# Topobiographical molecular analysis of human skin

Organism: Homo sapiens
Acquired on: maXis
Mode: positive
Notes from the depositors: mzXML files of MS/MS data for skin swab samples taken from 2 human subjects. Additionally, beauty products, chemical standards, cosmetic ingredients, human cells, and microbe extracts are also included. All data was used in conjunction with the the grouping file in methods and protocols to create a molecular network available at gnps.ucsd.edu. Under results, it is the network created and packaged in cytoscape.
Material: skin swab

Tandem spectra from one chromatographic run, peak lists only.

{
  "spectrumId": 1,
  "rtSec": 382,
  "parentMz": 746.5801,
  "m_z": [115.1123, 131.1053, 173.1513, 174.1442, 175.1340, 189.1484, 231.1938, 233.1706, 449.3690, 729.5347],
  "abundance": [41, 100, 78, 38, 46, 87, 48, 57, 56, 55]
}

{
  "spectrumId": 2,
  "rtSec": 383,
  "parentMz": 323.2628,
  "m_z": [135.1165, 153.1276, 171.1383, 199.1672, 213.1900, 223.2115, 247.2430, 265.2480, 283.2616, 285.2794],
  "abundance": [27, 31, 31, 32, 36, 30, 100, 60, 44, 60]
}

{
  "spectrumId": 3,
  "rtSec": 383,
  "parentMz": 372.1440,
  "m_z": [115.0837, 152.0612, 163.0729, 227.1259, 282.2781, 324.3248, 325.3323, 355.1070, 369.3823, 370.3861],
  "abundance": [13, 16, 18, 16, 16, 55, 29, 96, 100, 96]
}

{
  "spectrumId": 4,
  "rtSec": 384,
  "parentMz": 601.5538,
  "m_z": [139.1121, 161.0975, 195.1720, 213.1828, 247.2411, 265.2509, 266.2539, 283.2625, 284.2646, 285.2708],
  "abundance": [3, 2, 3, 3, 7, 15, 6, 100, 18, 3]
}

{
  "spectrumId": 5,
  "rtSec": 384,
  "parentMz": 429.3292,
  "m_z": [91.0570, 111.1193, 256.1538, 324.3246, 324.3830, 325.3274, 367.3105, 411.3576, 416.0172, 427.3886],
  "abundance": [8, 7, 7, 100, 7, 34, 7, 9, 7, 28]
}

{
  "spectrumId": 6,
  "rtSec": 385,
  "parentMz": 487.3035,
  "m_z": [95.0846, 133.0833, 177.1109, 239.1490, 336.2597, 407.3365, 408.3343, 409.3572, 442.1895, 485.3467],
  "abundance": [10, 22, 10, 31, 10, 100, 32, 12, 11, 10]
}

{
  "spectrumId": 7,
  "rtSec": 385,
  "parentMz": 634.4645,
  "m_z": [147.1063, 163.1087, 187.1011, 291.2304, 317.2539, 337.0949, 337.2338, 511.3602, 617.4292, 618.4293],
  "abundance": [38, 52, 44, 50, 67, 61, 65, 42, 100, 86]
}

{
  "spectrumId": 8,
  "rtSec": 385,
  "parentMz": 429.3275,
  "m_z": [148.0749, 155.0526, 174.1572, 203.1866, 269.1572, 324.3250, 325.3275, 336.1613, 426.3621, 427.3881],
  "abundance": [4, 4, 5, 4, 4, 100, 23, 6, 6, 9]
}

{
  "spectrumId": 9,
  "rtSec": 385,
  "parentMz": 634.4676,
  "m_z": [124.0806, 146.0916, 163.1494, 221.1370, 273.1578, 339.2242, 491.2808, 610.0569, 617.4275, 618.4344],
  "abundance": [14, 14, 13, 18, 16, 14, 16, 14, 100, 27]
}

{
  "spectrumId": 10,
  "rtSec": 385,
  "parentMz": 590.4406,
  "m_z": [133.0851, 247.2019, 274.2202, 291.2283, 309.1837, 447.2600, 448.2619, 573.3983, 574.4025, 588.3813],
  "abundance": [41, 30, 21, 22, 25, 42, 38, 100, 32, 21]
}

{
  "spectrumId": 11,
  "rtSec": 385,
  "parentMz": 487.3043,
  "m_z": [133.0869, 151.1035, 221.1331, 239.1502, 257.2459, 301.2726, 319.2772, 407.3356, 408.3375, 419.1757],
  "abundance": [28, 11, 11, 22, 15, 10, 12, 100, 21, 11]
}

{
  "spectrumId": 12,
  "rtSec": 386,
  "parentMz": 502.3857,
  "m_z": [133.0834, 177.1139, 291.2301, 359.2043, 360.2122, 407.3352, 408.3382, 424.3629, 485.3466, 486.3491],
  "abundance": [9, 11, 12, 52, 9, 100, 18, 49, 70, 25]
}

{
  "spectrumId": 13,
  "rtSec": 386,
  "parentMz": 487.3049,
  "m_z": [133.0831, 159.9730, 239.1512, 253.1399, 257.2466, 291.2339, 301.2696, 401.1715, 407.3350, 408.3353],
  "abundance": [11, 7, 14, 7, 11, 9, 9, 10, 100, 13]
}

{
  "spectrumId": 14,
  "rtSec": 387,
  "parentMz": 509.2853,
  "m_z": [133.0877, 142.0624, 147.1184, 173.1564, 185.1320, 429.3168, 430.3200, 431.3251, 462.1546, 507.3286],
  "abundance": [7, 6, 8, 6, 6, 100, 27, 7, 6, 96]
}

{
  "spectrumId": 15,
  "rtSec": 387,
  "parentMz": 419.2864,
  "m_z": [105.0102, 105.0351, 148.0314, 163.0742, 164.0751, 201.9748, 331.7326, 371.1691, 386.8712, 417.1819],
  "abundance": [25, 42, 25, 100, 33, 29, 25, 29, 27, 35]
}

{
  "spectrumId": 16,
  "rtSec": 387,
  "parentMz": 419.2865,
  "m_z": [105.0325, 163.0746, 164.0764, 183.9612, 201.9765, 215.1323, 272.1632, 301.1564, 395.2149, 417.3323],
  "abundance": [38, 100, 21, 21, 24, 14, 13, 13, 12, 14]
}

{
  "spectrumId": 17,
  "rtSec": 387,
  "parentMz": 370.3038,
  "m_z": [115.9555, 121.0663, 133.0869, 147.1193, 165.0919, 227.1274, 228.1323, 324.3249, 327.1952, 368.4238],
  "abundance": [7, 19, 10, 8, 12, 100, 11, 27, 8, 11]
}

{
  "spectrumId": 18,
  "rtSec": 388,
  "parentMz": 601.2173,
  "m_z": [107.0949, 124.0873, 151.0705, 163.0742, 166.0904, 199.1234, 233.0801, 277.1715, 284.2598, 334.2614],
  "abundance": [68, 68, 68, 75, 73, 65, 100, 70, 85, 73]
}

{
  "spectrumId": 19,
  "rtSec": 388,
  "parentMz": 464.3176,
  "m_z": [117.0951, 175.1294, 186.1206, 204.1172, 215.1323, 246.9843, 267.1518, 316.1466, 451.3579, 461.2939],
  "abundance": [74, 94, 77, 87, 77, 84, 81, 74, 100, 77]
}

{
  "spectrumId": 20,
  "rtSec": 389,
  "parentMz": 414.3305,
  "m_z": [147.0822, 163.0746, 165.0921, 177.1139, 271.1536, 272.1522, 369.1618, 371.1578, 397.2932, 398.2974],
  "abundance": [8, 11, 14, 10, 100, 18, 10, 13, 45, 13]
}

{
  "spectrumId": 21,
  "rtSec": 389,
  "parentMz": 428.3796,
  "m_z": [111.1152, 197.0919, 227.1286, 309.0953, 311.2955, 324.3251, 325.3320, 369.3054, 424.2000, 425.3596],
  "abundance": [16, 18, 16, 19, 54, 100, 55, 40, 16, 18]
}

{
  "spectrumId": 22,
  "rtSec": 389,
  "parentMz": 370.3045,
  "m_z": [109.1075, 227.1268, 228.1330, 268.2627, 281.9350, 324.3271, 324.8310, 325.3214, 327.2012, 368.4239],
  "abundance": [21, 100, 29, 25, 16, 59, 14, 25, 13, 18]
}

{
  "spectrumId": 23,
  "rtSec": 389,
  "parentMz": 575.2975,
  "m_z": [105.0316, 142.9369, 145.0961, 163.0746, 193.0871, 219.0960, 221.1489, 455.3274, 496.4254, 573.4277],
  "abundance": [53, 38, 33, 100, 50, 36, 66, 45, 42, 45]
}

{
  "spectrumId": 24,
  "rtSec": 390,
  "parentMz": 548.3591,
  "m_z": [221.1362, 283.1706, 386.3985, 451.3591, 452.3680, 468.3892, 469.3888, 473.3394, 529.3707, 546.3963],
  "abundance": [7, 9, 9, 86, 21, 100, 14, 10, 16, 8]
}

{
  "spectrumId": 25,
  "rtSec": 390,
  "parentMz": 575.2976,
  "m_z": [105.0321, 111.0754, 163.0764, 239.0829, 455.3238, 471.3243, 495.3264, 496.4151, 497.4179, 572.3735],
  "abundance": [80, 67, 60, 76, 58, 67, 100, 73, 71, 69]
}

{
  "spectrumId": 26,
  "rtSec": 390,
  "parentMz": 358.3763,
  "m_z": [105.0328, 163.0739, 164.0738, 204.0151, 296.3271, 310.3410, 322.3485, 338.3439, 340.3570, 341.3583],
  "abundance": [5, 21, 4, 3, 6, 6, 7, 4, 100, 20]
}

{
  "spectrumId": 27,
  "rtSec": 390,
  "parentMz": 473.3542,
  "m_z": [144.0766, 172.1143, 177.1123, 188.1006, 190.1142, 221.1401, 277.1451, 410.1825, 429.1692, 455.3480],
  "abundance": [67, 83, 100, 65, 75, 75, 78, 72, 80, 78]
}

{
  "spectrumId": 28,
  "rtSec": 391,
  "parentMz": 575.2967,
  "m_z": [133.0858, 142.9386, 149.0611, 163.0770, 193.0828, 327.2075, 455.3337, 495.3864, 496.4176, 538.3500],
  "abundance": [83, 42, 63, 100, 45, 59, 60, 45, 45, 41]
}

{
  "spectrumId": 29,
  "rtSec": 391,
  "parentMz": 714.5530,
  "m_z": [99.0807, 157.1217, 173.1153, 173.1530, 215.1639, 221.1371, 273.2071, 274.2124, 331.2461, 697.5026],
  "abundance": [35, 100, 29, 49, 51, 32, 32, 26, 30, 38]
}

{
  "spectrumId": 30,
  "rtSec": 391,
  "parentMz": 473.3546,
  "m_z": [114.1323, 133.0867, 137.1019, 144.0767, 177.1163, 188.1006, 277.1517, 315.2883, 459.2808, 464.2451],
  "abundance": [60, 58, 70, 58, 100, 56, 72, 58, 60, 58]
}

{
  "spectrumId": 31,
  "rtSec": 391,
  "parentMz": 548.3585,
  "m_z": [117.0908, 176.1149, 451.3587, 452.3637, 468.3878, 469.3954, 529.3679, 530.3746, 545.3505, 548.3573],
  "abundance": [13, 15, 66, 29, 100, 27, 29, 19, 20, 16]
}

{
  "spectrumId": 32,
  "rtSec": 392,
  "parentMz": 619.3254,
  "m_z": [142.9379, 177.1130, 239.0845, 243.1176, 265.1016, 383.2825, 499.3611, 500.3662, 539.3508, 540.4172],
  "abundance": [44, 22, 44, 29, 21, 21, 100, 49, 40, 29]
}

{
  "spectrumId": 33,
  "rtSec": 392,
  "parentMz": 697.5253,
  "m_z": [115.0750, 117.0915, 157.1224, 158.1252, 175.1328, 215.1630, 216.1660, 233.1716, 331.2530, 358.3647],
  "abundance": [19, 18, 100, 18, 29, 73, 16, 21, 15, 16]
}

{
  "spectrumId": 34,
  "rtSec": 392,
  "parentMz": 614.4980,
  "m_z": [115.1103, 133.0863, 146.0961, 173.1527, 175.1309, 231.1951, 245.8798, 499.3594, 533.3433, 597.4560],
  "abundance": [27, 29, 21, 66, 24, 100, 21, 24, 54, 84]
}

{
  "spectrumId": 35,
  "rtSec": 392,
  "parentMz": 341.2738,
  "m_z": [105.0344, 163.0742, 202.1001, 223.1315, 237.1701, 240.2233, 301.1405, 324.3227, 339.1100, 339.1517],
  "abundance": [71, 100, 30, 24, 23, 24, 23, 22, 22, 36]
}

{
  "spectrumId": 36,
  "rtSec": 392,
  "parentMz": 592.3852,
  "m_z": [133.0846, 163.0762, 221.1152, 327.2024, 495.3880, 496.3944, 512.4139, 513.4193, 514.4138, 517.3728],
  "abundance": [9, 12, 12, 11, 54, 22, 100, 31, 13, 17]
}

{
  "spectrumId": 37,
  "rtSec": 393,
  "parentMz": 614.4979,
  "m_z": [115.1111, 133.0865, 159.1389, 173.1532, 175.1302, 221.1367, 231.1933, 289.2388, 597.4564, 598.4577],
  "abundance": [50, 30, 26, 100, 27, 25, 92, 19, 99, 31]
}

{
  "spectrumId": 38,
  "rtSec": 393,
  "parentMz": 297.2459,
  "m_z": [95.0499, 113.0986, 233.2250, 239.2368, 245.1415, 253.2551, 257.0523, 257.2459, 275.2563, 282.0627],
  "abundance": [25, 26, 31, 37, 23, 48, 28, 100, 29, 26]
}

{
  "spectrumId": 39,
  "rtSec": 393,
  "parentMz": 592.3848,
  "m_z": [171.0987, 177.1112, 243.1409, 257.2489, 495.3875, 495.4456, 496.3907, 512.4114, 513.4211, 514.4262],
  "abundance": [8, 7, 8, 11, 28, 10, 13, 100, 39, 10]
}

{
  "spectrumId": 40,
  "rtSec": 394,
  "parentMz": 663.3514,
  "m_z": [142.9389, 239.0864, 265.0985, 283.1121, 287.1430, 297.2383, 482.3788, 543.3857, 544.3877, 562.3982],
  "abundance": [23, 13, 11, 19, 14, 12, 12, 100, 17, 11]
}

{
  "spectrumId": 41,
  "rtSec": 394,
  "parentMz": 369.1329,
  "m_z": [130.0950, 251.0504, 268.2691, 324.3248, 327.0766, 328.0809, 343.2779, 367.1422, 367.2714, 367.3281],
  "abundance": [14, 19, 20, 20, 100, 26, 15, 15, 16, 22]
}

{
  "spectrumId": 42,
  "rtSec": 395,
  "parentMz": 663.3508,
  "m_z": [133.0836, 177.1117, 239.0861, 265.1549, 283.2603, 301.2700, 499.3518, 543.3859, 544.3908, 583.4412],
  "abundance": [25, 24, 41, 31, 27, 24, 24, 100, 43, 34]
}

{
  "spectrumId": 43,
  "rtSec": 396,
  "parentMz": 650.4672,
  "m_z": [117.0930, 133.0830, 144.0767, 239.1796, 337.0992, 365.1331, 365.2372, 629.4618, 647.4995, 648.4213],
  "abundance": [59, 100, 61, 57, 70, 65, 65, 63, 61, 78]
}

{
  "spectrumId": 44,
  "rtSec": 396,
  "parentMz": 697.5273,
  "m_z": [99.0805, 115.0747, 117.0904, 157.1227, 158.1255, 175.1325, 215.1643, 233.1748, 273.2058, 331.2467],
  "abundance": [4, 5, 7, 100, 7, 9, 32, 10, 12, 5]
}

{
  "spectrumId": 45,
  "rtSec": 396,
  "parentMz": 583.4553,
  "m_z": [117.0883, 133.0857, 161.1185, 169.1935, 177.1120, 213.2212, 257.2445, 301.2717, 309.1921, 415.2562],
  "abundance": [17, 66, 19, 20, 100, 27, 52, 56, 30, 41]
}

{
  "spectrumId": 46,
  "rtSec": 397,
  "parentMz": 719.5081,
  "m_z": [157.1225, 158.1249, 215.1619, 216.1695, 677.4438, 678.4452, 699.5115, 715.5376, 716.5469, 717.5466],
  "abundance": [20, 11, 9, 12, 100, 36, 9, 30, 35, 17]
}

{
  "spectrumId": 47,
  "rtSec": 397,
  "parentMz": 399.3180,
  "m_z": [139.0269, 207.1382, 214.2179, 215.2084, 261.1678, 311.2980, 336.2493, 381.3560, 384.3731, 397.2900],
  "abundance": [38, 38, 38, 38, 45, 40, 40, 66, 59, 100]
}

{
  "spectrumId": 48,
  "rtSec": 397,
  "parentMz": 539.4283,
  "m_z": [133.0848, 177.1129, 178.1141, 213.2219, 221.1387, 257.2470, 265.1638, 301.2711, 327.1989, 371.2259],
  "abundance": [100, 68, 21, 24, 22, 65, 26, 60, 28, 56]
}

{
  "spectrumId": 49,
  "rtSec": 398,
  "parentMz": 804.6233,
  "m_z": [95.0828, 105.0373, 131.1068, 175.1310, 189.1479, 247.1896, 292.2361, 363.2729, 787.5861, 802.1102],
  "abundance": [51, 47, 49, 47, 53, 100, 43, 87, 45, 45]
}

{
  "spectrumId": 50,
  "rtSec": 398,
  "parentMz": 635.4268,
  "m_z": [102.0681, 146.0901, 168.1056, 175.0954, 199.1293, 228.0946, 274.1778, 283.2618, 365.1253, 556.4256],
  "abundance": [92, 57, 86, 47, 45, 47, 45, 100, 67, 47]
}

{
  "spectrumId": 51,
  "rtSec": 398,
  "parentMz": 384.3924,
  "m_z": [107.0717, 115.0731, 123.1149, 135.1165, 167.0787, 195.1247, 366.3708, 367.3713, 368.3728, 369.3295],
  "abundance": [24, 13, 14, 26, 16, 17, 100, 24, 16, 18]
}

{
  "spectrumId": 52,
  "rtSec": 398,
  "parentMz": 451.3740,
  "m_z": [133.0854, 169.1927, 177.1118, 213.2211, 221.1371, 239.1487, 257.2477, 283.1743, 284.1808, 301.2720],
  "abundance": [100, 13, 60, 38, 24, 12, 34, 58, 13, 28]
}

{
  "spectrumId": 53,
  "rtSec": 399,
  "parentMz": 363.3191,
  "m_z": [107.0713, 133.0860, 151.0951, 169.1935, 170.1959, 177.1140, 178.1125, 195.1219, 196.1246, 213.2206],
  "abundance": [10, 85, 18, 11, 10, 20, 9, 100, 15, 23]
}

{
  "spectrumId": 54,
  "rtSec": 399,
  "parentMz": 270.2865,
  "m_z": [97.1018, 101.0595, 111.1149, 122.1021, 139.1487, 171.1064, 227.2305, 240.1244, 249.1011, 254.1596],
  "abundance": [76, 29, 100, 36, 31, 31, 29, 29, 40, 30]
}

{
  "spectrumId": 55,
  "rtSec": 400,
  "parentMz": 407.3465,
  "m_z": [133.0861, 151.0957, 169.1947, 177.1114, 195.1216, 213.2209, 221.1360, 239.1485, 240.1507, 257.2477],
  "abundance": [100, 9, 19, 33, 9, 13, 9, 78, 10, 17]
}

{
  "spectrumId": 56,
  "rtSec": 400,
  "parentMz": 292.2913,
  "m_z": [89.0591, 107.0696, 108.0737, 133.0629, 169.1909, 213.2209, 255.2086, 261.9232, 275.2576, 276.2583],
  "abundance": [12, 100, 7, 6, 10, 20, 6, 7, 48, 16]
}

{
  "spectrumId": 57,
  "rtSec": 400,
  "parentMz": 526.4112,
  "m_z": [115.1097, 173.1546, 174.1620, 177.1110, 231.1975, 315.2888, 327.1994, 465.3639, 509.4053, 510.4049],
  "abundance": [31, 42, 15, 45, 29, 13, 42, 16, 100, 41]
}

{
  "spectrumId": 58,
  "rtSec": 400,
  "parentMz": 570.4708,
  "m_z": [133.0851, 177.1128, 221.1363, 297.2396, 298.2429, 315.2860, 371.2253, 527.9902, 553.4295, 554.4302],
  "abundance": [9, 10, 9, 100, 22, 8, 10, 6, 41, 8]
}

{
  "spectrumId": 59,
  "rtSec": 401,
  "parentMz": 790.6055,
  "m_z": [102.0693, 124.0829, 131.1042, 133.0841, 177.1104, 221.1393, 283.2631, 397.2521, 773.5610, 774.5804],
  "abundance": [60, 60, 60, 100, 62, 93, 82, 62, 98, 100]
}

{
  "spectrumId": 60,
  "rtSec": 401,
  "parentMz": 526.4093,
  "m_z": [173.1554, 174.1574, 177.1109, 189.1546, 327.2050, 328.2068, 509.4041, 510.4026, 511.4008, 512.3996],
  "abundance": [22, 15, 24, 9, 29, 12, 100, 24, 12, 9]
}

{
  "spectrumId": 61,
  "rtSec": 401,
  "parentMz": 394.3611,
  "m_z": [107.0744, 133.0871, 149.0200, 151.0979, 177.1156, 183.2153, 195.1218, 230.1589, 377.3241, 378.3251],
  "abundance": [11, 22, 10, 15, 10, 12, 100, 10, 90, 33]
}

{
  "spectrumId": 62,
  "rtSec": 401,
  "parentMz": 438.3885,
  "m_z": [133.0848, 177.1115, 221.1371, 239.1473, 240.1497, 271.2621, 386.8284, 421.3520, 422.3558, 435.2824],
  "abundance": [39, 21, 21, 71, 11, 12, 11, 100, 29, 10]
}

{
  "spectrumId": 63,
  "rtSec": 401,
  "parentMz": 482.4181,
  "m_z": [133.0848, 175.1313, 177.1127, 221.1365, 265.1669, 283.1743, 284.1807, 421.3499, 465.3775, 466.3793],
  "abundance": [18, 12, 12, 9, 13, 59, 14, 11, 100, 33]
}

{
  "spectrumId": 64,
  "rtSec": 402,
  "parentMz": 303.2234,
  "m_z": [105.0698, 113.0609, 117.0198, 126.0684, 145.0854, 146.0875, 173.0836, 199.1711, 201.1479, 202.1479],
  "abundance": [5, 10, 5, 6, 100, 9, 6, 6, 17, 6]
}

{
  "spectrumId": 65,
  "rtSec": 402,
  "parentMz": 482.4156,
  "m_z": [133.0862, 177.1107, 183.2106, 233.1747, 239.1456, 283.1738, 284.1778, 465.3768, 466.3839, 467.3912],
  "abundance": [17, 16, 12, 10, 9, 61, 13, 100, 32, 14]
}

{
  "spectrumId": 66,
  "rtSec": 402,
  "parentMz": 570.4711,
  "m_z": [133.0873, 221.1361, 222.1404, 269.2824, 271.2612, 371.2282, 527.9796, 553.4305, 554.4348, 568.5666],
  "abundance": [20, 25, 15, 28, 15, 33, 18, 100, 21, 14]
}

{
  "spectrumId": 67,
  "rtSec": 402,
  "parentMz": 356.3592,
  "m_z": [141.0902, 151.1120, 163.0767, 175.1505, 239.1825, 290.8101, 333.3170, 338.3388, 340.3548, 344.2140],
  "abundance": [51, 59, 100, 51, 51, 63, 54, 93, 80, 56]
}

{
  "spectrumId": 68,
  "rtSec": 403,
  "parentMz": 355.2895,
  "m_z": [125.0615, 153.1523, 184.0731, 263.1602, 325.2109, 338.3363, 340.3566, 349.3306, 353.1768, 353.2665],
  "abundance": [68, 49, 68, 51, 51, 100, 92, 51, 94, 57]
}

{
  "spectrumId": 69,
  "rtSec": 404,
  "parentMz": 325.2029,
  "m_z": [106.0708, 135.1233, 163.0708, 187.1692, 222.9591, 269.1424, 270.1369, 285.2771, 303.2934, 325.1990],
  "abundance": [6, 6, 6, 6, 5, 8, 5, 19, 8, 100]
}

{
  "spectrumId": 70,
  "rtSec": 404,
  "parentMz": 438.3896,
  "m_z": [133.0854, 177.1113, 183.2078, 195.1245, 239.1498, 240.1508, 267.0025, 271.2599, 421.3522, 422.3583],
  "abundance": [13, 11, 29, 14, 100, 16, 10, 13, 94, 24]
}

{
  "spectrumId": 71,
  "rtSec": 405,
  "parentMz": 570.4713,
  "m_z": [133.0870, 177.1121, 183.2108, 221.1376, 271.2615, 315.2867, 371.2252, 553.4289, 554.4306, 555.4407],
  "abundance": [12, 12, 8, 6, 7, 6, 48, 100, 26, 7]
}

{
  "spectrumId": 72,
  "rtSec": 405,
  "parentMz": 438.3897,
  "m_z": [133.0859, 151.0948, 177.1109, 221.1393, 239.1499, 240.1517, 355.2827, 356.2829, 421.3529, 422.3537],
  "abundance": [25, 7, 17, 8, 100, 18, 25, 10, 77, 30]
}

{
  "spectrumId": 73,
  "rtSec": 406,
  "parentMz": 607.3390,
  "m_z": [131.0799, 177.1004, 197.1311, 218.1231, 263.1635, 339.8204, 410.2256, 428.7823, 599.0150, 605.3083],
  "abundance": [49, 74, 49, 85, 100, 53, 55, 51, 55, 51]
}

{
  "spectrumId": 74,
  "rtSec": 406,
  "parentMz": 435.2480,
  "m_z": [133.0853, 177.1138, 239.1498, 271.2646, 335.3043, 355.2806, 356.2849, 421.3521, 422.3528, 433.2943],
  "abundance": [11, 10, 90, 8, 9, 91, 26, 100, 12, 8]
}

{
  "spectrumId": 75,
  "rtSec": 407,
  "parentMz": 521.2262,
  "m_z": [105.0331, 124.0851, 179.0956, 191.0789, 195.1235, 317.3001, 443.3296, 474.1682, 476.1651, 479.1895],
  "abundance": [65, 70, 70, 68, 68, 65, 82, 100, 72, 72]
}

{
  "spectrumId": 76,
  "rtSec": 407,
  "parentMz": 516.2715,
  "m_z": [105.0332, 133.0995, 177.0900, 178.0936, 199.1291, 232.1326, 377.1936, 378.2012, 390.0964, 513.3531],
  "abundance": [43, 9, 100, 15, 10, 10, 21, 13, 11, 15]
}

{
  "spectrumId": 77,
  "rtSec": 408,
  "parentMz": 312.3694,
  "m_z": [97.0998, 105.0718, 109.1021, 149.0561, 149.1341, 181.1127, 200.0785, 217.1638, 265.0536, 298.2516],
  "abundance": [40, 40, 53, 100, 45, 45, 40, 51, 45, 51]
}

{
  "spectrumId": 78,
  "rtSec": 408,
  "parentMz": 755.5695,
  "m_z": [157.1209, 159.1394, 173.1545, 214.1558, 215.1640, 231.1955, 273.2058, 355.2822, 752.5217, 754.0461],
  "abundance": [100, 21, 20, 21, 50, 26, 15, 71, 19, 67]
}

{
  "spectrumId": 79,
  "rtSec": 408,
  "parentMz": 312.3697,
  "m_z": [111.1173, 149.0577, 165.1261, 173.1363, 229.1255, 230.1981, 234.1970, 239.2410, 254.2420, 275.1991],
  "abundance": [66, 100, 63, 53, 74, 53, 53, 58, 66, 58]
}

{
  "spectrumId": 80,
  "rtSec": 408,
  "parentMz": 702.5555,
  "m_z": [117.0897, 133.0861, 146.0930, 177.1121, 184.0736, 221.1381, 233.1743, 243.1518, 685.5060, 686.5009],
  "abundance": [57, 45, 53, 61, 48, 44, 38, 42, 100, 52]
}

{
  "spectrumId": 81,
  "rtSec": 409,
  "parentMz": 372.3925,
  "m_z": [125.0592, 310.3421, 336.3593, 337.3604, 354.3712, 355.3774, 356.3758, 370.2946, 370.3313, 370.3882],
  "abundance": [4, 6, 8, 6, 100, 24, 5, 4, 4, 5]
}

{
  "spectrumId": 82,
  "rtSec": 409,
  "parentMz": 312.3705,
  "m_z": [97.0978, 121.0499, 125.1015, 149.0590, 169.1588, 187.1474, 227.1795, 240.0166, 310.1252, 310.7192],
  "abundance": [38, 42, 56, 100, 42, 46, 40, 38, 87, 42]
}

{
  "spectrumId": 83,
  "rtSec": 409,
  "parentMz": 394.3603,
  "m_z": [117.0878, 133.0859, 177.1122, 183.2073, 195.1226, 271.2580, 333.2917, 353.1724, 377.3269, 378.3306],
  "abundance": [9, 14, 11, 9, 100, 10, 10, 13, 85, 35]
}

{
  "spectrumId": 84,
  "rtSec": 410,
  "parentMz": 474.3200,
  "m_z": [195.1238, 196.1246, 315.1930, 377.3251, 378.3274, 379.3343, 394.3467, 404.0610, 442.2788, 456.3371],
  "abundance": [11, 8, 9, 100, 37, 12, 17, 10, 9, 12]
}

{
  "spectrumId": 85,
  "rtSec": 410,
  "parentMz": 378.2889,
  "m_z": [115.0737, 117.0896, 157.1227, 158.1275, 175.1305, 195.1203, 196.1300, 233.1760, 291.2157, 363.3101],
  "abundance": [32, 55, 71, 31, 31, 93, 31, 100, 55, 40]
}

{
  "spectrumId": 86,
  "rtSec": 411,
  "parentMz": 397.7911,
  "m_z": [157.1200, 203.1157, 235.1637, 237.1097, 315.2210, 378.3264, 389.2577, 395.2705, 395.3689, 396.2795],
  "abundance": [59, 41, 59, 62, 52, 100, 52, 55, 65, 63]
}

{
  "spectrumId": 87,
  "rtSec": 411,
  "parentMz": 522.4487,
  "m_z": [133.0842, 145.1225, 146.1265, 217.1785, 289.2358, 291.2136, 327.2021, 377.3306, 505.4048, 509.4010],
  "abundance": [10, 100, 10, 18, 11, 7, 28, 7, 10, 41]
}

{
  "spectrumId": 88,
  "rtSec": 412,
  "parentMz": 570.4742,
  "m_z": [133.0850, 155.0976, 177.1143, 327.2051, 371.2258, 553.4325, 554.4355, 555.4346, 568.0452, 568.5644],
  "abundance": [36, 9, 13, 9, 47, 100, 30, 9, 13, 9]
}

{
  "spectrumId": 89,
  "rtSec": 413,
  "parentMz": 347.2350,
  "m_z": [115.1114, 151.0966, 174.0891, 191.0577, 203.1090, 235.1096, 249.1012, 289.1285, 308.1348, 333.2997],
  "abundance": [33, 61, 24, 35, 36, 24, 25, 37, 24, 100]
}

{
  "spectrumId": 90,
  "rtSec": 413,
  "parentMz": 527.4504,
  "m_z": [133.0853, 177.1140, 271.2637, 283.1701, 309.1887, 327.2009, 328.1981, 509.4038, 510.4033, 525.3528],
  "abundance": [32, 43, 12, 11, 12, 97, 15, 100, 18, 18]
}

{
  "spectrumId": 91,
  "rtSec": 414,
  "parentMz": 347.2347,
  "m_z": [119.0866, 151.0963, 174.0883, 191.0601, 203.1139, 231.0866, 289.1301, 307.1409, 333.3009, 345.2348],
  "abundance": [17, 32, 13, 21, 17, 18, 24, 15, 100, 11]
}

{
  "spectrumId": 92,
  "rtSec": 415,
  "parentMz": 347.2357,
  "m_z": [107.0867, 151.0961, 154.0752, 203.1113, 231.0879, 249.1001, 271.1174, 289.1326, 331.2576, 333.2975],
  "abundance": [5, 44, 6, 7, 7, 10, 5, 7, 6, 100]
}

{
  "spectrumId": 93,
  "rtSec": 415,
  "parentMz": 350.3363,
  "m_z": [107.0690, 124.9992, 133.0857, 151.0964, 333.1864, 333.3006, 334.2972, 347.2254, 347.7295, 348.2247],
  "abundance": [14, 8, 13, 100, 15, 50, 19, 16, 22, 14]
}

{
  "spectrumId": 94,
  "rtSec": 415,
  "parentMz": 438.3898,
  "m_z": [117.0951, 133.0858, 177.1121, 239.1481, 240.1522, 257.2625, 309.1302, 365.3169, 421.3531, 422.3556],
  "abundance": [5, 23, 12, 100, 16, 6, 5, 5, 28, 10]
}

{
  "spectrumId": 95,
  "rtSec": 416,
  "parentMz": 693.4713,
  "m_z": [102.0668, 124.0817, 133.0837, 168.1064, 177.1127, 199.1259, 212.1329, 221.1376, 243.1508, 287.1600],
  "abundance": [63, 76, 92, 80, 100, 72, 71, 78, 65, 57]
}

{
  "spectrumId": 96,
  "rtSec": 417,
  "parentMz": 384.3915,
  "m_z": [273.0279, 274.0282, 277.2785, 336.3592, 341.2105, 349.3436, 362.7182, 366.3708, 367.3758, 368.3905],
  "abundance": [9, 6, 7, 12, 6, 8, 6, 100, 35, 12]
}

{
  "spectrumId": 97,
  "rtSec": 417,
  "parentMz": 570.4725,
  "m_z": [133.0857, 188.1005, 221.1354, 271.2618, 371.2266, 487.3605, 488.3623, 489.3524, 553.4293, 554.4374],
  "abundance": [26, 11, 9, 17, 27, 26, 18, 10, 100, 41]
}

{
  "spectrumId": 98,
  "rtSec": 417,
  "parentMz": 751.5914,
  "m_z": [115.1118, 117.0925, 133.0858, 144.0745, 173.1531, 221.1389, 231.1963, 233.1762, 743.0576, 749.4453],
  "abundance": [82, 73, 84, 62, 100, 61, 54, 69, 48, 52]
}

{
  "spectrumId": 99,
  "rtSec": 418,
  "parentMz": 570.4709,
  "m_z": [133.0849, 177.1109, 221.1381, 271.2590, 371.2283, 487.3603, 488.3625, 489.3704, 553.4287, 554.4329],
  "abundance": [36, 14, 19, 17, 29, 90, 62, 17, 100, 31]
}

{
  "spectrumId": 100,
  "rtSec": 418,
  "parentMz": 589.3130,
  "m_z": [102.0664, 124.0807, 133.0852, 142.9386, 177.1120, 282.1258, 469.3489, 485.3387, 551.3617, 569.3749],
  "abundance": [43, 37, 66, 60, 80, 46, 50, 40, 40, 100]
}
